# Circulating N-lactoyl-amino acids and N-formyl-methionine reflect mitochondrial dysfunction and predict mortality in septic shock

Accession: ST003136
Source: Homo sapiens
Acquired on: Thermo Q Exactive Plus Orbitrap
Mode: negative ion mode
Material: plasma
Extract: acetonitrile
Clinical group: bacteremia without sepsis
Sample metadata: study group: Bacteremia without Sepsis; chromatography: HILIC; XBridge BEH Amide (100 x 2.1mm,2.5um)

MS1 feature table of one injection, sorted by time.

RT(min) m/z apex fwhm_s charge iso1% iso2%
5.13 119.039 2.0e5 10 - - -
5.15 325.135 8.3e5 6 - - -
5.15 88.041 4.6e5 5 - - -
5.15 159.077 4.3e5 5 - - -
5.15 329.109 3.9e5 9 - - -
5.15 202.120 3.6e5 8 - - -
5.15 267.079 2.8e5 10 - - -
5.15 104.062 2.8e5 13 - - -
5.15 335.129 2.3e5 8 - - -
5.15 182.057 2.2e5 5 - - -
5.15 84.009 2.0e5 16 - - -
5.15 109.041 1.6e5 21 - - -
5.15 243.135 1.6e5 14 - - -
5.15 255.072 1.4e5 12 - - -
5.15 171.027 1.3e5 12 - - -
5.15 200.986 1.3e5 6 - - -
5.15 389.085 1.2e5 14 - - -
5.15 214.928 1.0e5 14 - - -
5.15 178.048 8.2e4 6 - - -
5.17 122.045 8.9e5 8 - - -
5.17 115.040 8.8e5 13 - - -
5.17 97.030 8.3e5 12 - - -
5.17 225.062 7.8e5 12 - - -
5.17 107.035 7.0e5 9 - - -
5.17 99.045 6.6e5 12 - - -
5.17 272.098 6.3e5 12 - - -
5.17 76.040 6.0e5 13 - - -
5.17 364.137 5.5e5 12 - - -
5.17 135.024 5.1e5 6 - - -
5.17 378.150 5.0e5 16 - - -
5.17 91.029 4.9e5 12 - - -
5.17 102.046 4.5e5 12 - - -
5.17 117.033 4.3e5 9 - - -
5.17 171.066 4.2e5 8 - - -
5.17 370.156 3.6e5 10 - - -
5.17 120.057 3.6e5 12 - - -
5.17 120.045 3.4e5 6 - - -
5.17 227.079 3.4e5 10 - - -
5.17 110.045 3.3e5 12 - - -
5.17 128.005 3.0e5 13 - - -
5.17 407.096 3.0e5 14 - - -
5.17 152.056 2.5e5 9 - - -
5.17 169.070 2.4e5 12 - - -
5.17 99.028 2.1e5 8 - - -
5.17 111.009 1.9e5 13 - - -
5.17 125.053 1.8e5 13 - - -
5.17 327.101 1.7e5 17 - - -
5.17 151.059 1.4e5 9 - - -
5.17 387.121 1.4e5 6 - - -
5.17 130.041 1.2e5 15 - - -
5.17 341.109 1.1e5 13 - - -
5.17 157.037 1.0e5 12 - - -
5.17 177.036 9.1e4 13 - - -
5.17 128.010 8.1e4 16 - - -
5.17 116.026 7.7e4 14 - - -
5.19 91.004 7.2e5 10 - - -
5.19 439.161 6.3e5 5 - - -
5.19 277.087 5.4e5 12 - - -
5.19 368.049 5.2e5 3 - - -
5.19 231.082 5.1e5 10 - - -
5.19 160.098 4.5e5 6 - - -
5.19 261.059 4.3e5 14 - - -
5.19 425.141 4.2e5 5 - - -
5.19 94.039 3.4e5 12 - - -
5.19 207.051 3.1e5 10 - - -
5.19 81.035 3.0e5 12 - - -
5.19 400.690 3.0e5 7 - - -
5.19 92.038 2.8e5 10 - - -
5.19 340.161 2.7e5 5 - - -
5.19 310.658 2.6e5 7 - - -
5.19 201.038 2.3e5 13 - - -
5.19 86.052 2.3e5 10 - - -
5.19 183.061 2.3e5 10 - - -
5.19 171.041 2.2e5 6 - - -
5.19 159.030 2.1e5 9 - - -
5.19 153.059 2.0e5 13 - - -
5.19 121.033 1.9e5 13 - - -
5.19 86.001 1.7e5 13 - - -
5.19 293.176 1.7e5 17 - - -
5.19 205.052 1.6e5 8 - - -
5.19 343.124 1.4e5 6 - - -
5.19 107.042 1.2e5 8 - - -
5.19 114.992 1.2e5 9 - - -
5.19 76.028 1.2e5 12 - - -
5.19 199.007 1.1e5 20 - - -
5.21 282.120 6.9e5 6 - - -
5.21 117.019 6.0e5 13 - - -
5.21 313.068 4.8e5 6 - - -
5.21 282.084 4.6e5 7 - - -
5.21 77.016 4.0e5 14 - - -
5.21 89.028 3.9e5 10 - - -
5.21 215.068 3.6e5 5 - - -
5.21 547.169 3.0e5 16 - - -
5.21 403.700 2.0e5 7 - - -
5.21 204.051 1.9e5 12 - - -
5.21 346.181 1.8e5 5 - - -
5.21 127.051 1.8e5 13 - - -
5.21 371.126 1.7e5 13 - - -
5.21 552.191 1.5e5 12 - - -
5.21 210.071 1.4e5 8 - - -
5.21 252.074 1.4e5 6 - - -
5.21 118.051 1.2e5 10 - - -
5.21 193.035 1.1e5 10 - - -
5.23 321.113 7.3e5 9 - - -
5.23 339.130 4.4e5 5 - - -
5.23 553.189 4.3e5 15 - - -
5.23 288.140 3.8e5 5 - - -
5.23 112.986 3.2e5 6 - - -
5.23 305.023 3.1e5 5 - - -
5.23 401.076 3.0e5 12 - - -
5.23 559.209 2.5e5 10 - - -
5.23 133.014 2.5e5 18 - - -
5.23 310.115 2.2e5 5 - - -
5.23 345.150 1.9e5 5 - - -
5.23 195.089 1.6e5 6 - - -
5.23 143.021 1.2e5 30 - - -
5.23 377.146 1.2e5 14 - - -
5.23 178.072 1.0e5 6 - - -
5.25 223.020 7.3e5 6 - - -
5.25 342.119 3.8e5 4 - - -
5.25 162.041 3.1e5 8 - - -
5.25 125.036 2.8e5 5 - - -
5.25 175.025 2.4e5 22 - - -
5.25 81.046 1.4e5 4 - - -
5.25 165.019 1.1e5 7 - - -
5.25 116.972 1.0e5 8 - - -
5.25 123.008 7.7e4 7 - - -
5.27 158.082 8.1e5 6 - - -
5.27 271.006 7.0e5 6 - - -
5.27 189.003 6.4e5 6 - - -
5.27 464.208 5.5e5 4 - - -
5.27 160.089 4.9e5 4 - - -
5.27 145.014 4.9e5 5 - - -
5.27 319.067 4.5e5 5 - - -
5.27 458.188 4.4e5 5 - - -
5.27 353.009 4.3e5 5 - - -
5.27 256.094 3.9e5 5 - - -
5.27 411.127 2.9e5 5 - - -
5.27 275.054 2.0e5 4 - - -
5.27 121.014 1.6e5 17 - - -
5.27 265.093 1.3e5 6 - - -
5.27 290.088 1.1e5 6 - - -
5.27 156.001 1.0e5 7 - - -
5.27 92.026 9.9e4 14 - - -
5.27 264.035 9.6e4 6 - - -
5.27 122.025 9.1e4 11 - - -
5.27 157.087 8.2e4 6 - - -
5.27 141.030 6.4e4 7 - - -
5.29 96.021 7.4e5 6 - - -
5.29 353.105 6.3e5 6 - - -
5.29 183.029 5.1e5 6 - - -
5.29 245.043 4.4e5 5 - - -
5.29 285.002 2.6e5 5 - - -
5.29 187.097 2.2e5 5 - - -
5.29 117.929 2.1e5 6 - - -
5.29 225.088 2.1e5 5 - - -
5.29 174.041 1.2e5 6 - - -
5.29 283.264 9.3e4 11 - - -
5.29 156.012 8.6e4 29 - - -
5.29 90.010 7.4e4 27 - - -
5.29 114.936 5.8e4 11 - - -
5.31 278.981 4.1e5 5 - - -
5.31 160.025 2.6e5 12 - - -
5.31 343.995 2.6e5 5 - - -
5.31 112.999 1.9e5 6 - - -
5.31 337.095 9.3e4 5 - - -
5.31 111.031 8.2e4 7 - - -
5.31 87.020 8.0e4 12 - - -
5.31 84.029 4.8e4 12 - - -
5.33 329.099 6.3e5 5 - - -
5.33 373.006 4.9e5 5 - - -
5.33 209.067 4.3e5 6 - - -
5.33 293.114 4.0e5 5 - - -
5.33 191.020 4.0e5 8 - - -
5.33 322.083 3.5e5 5 - - -
5.33 224.980 1.4e5 5 - - -
5.33 180.088 1.4e5 6 - - -
5.33 106.041 7.9e4 12 - - -
5.33 123.902 7.7e4 7 - - -
5.33 193.018 7.7e4 7 - - -
5.33 94.030 4.0e4 8 - - -
5.35 365.140 3.9e5 5 - - -
5.35 264.998 2.6e5 6 - - -
5.35 160.062 2.0e5 5 - - -
5.35 286.980 1.5e5 6 - - -
5.37 116.072 7.6e5 11 - - -
5.37 88.041 6.0e5 7 - - -
5.37 157.062 4.0e5 5 - - -
5.37 195.051 1.1e5 13 - - -
5.37 278.929 6.3e4 7 - - -
5.39 225.062 2.4e5 5 - - -
5.39 95.986 7.1e4 9 - - -
5.39 256.236 5.1e4 11 - - -
5.39 122.036 3.9e4 6 - - -
5.41 85.005 4.4e5 28 - - -
5.41 277.033 2.3e5 7 - - -
5.41 244.113 1.7e5 16 - - -
5.41 435.031 1.6e5 8 - - -
5.41 288.193 1.4e5 5 - - -
5.41 247.023 1.1e5 8 - - -
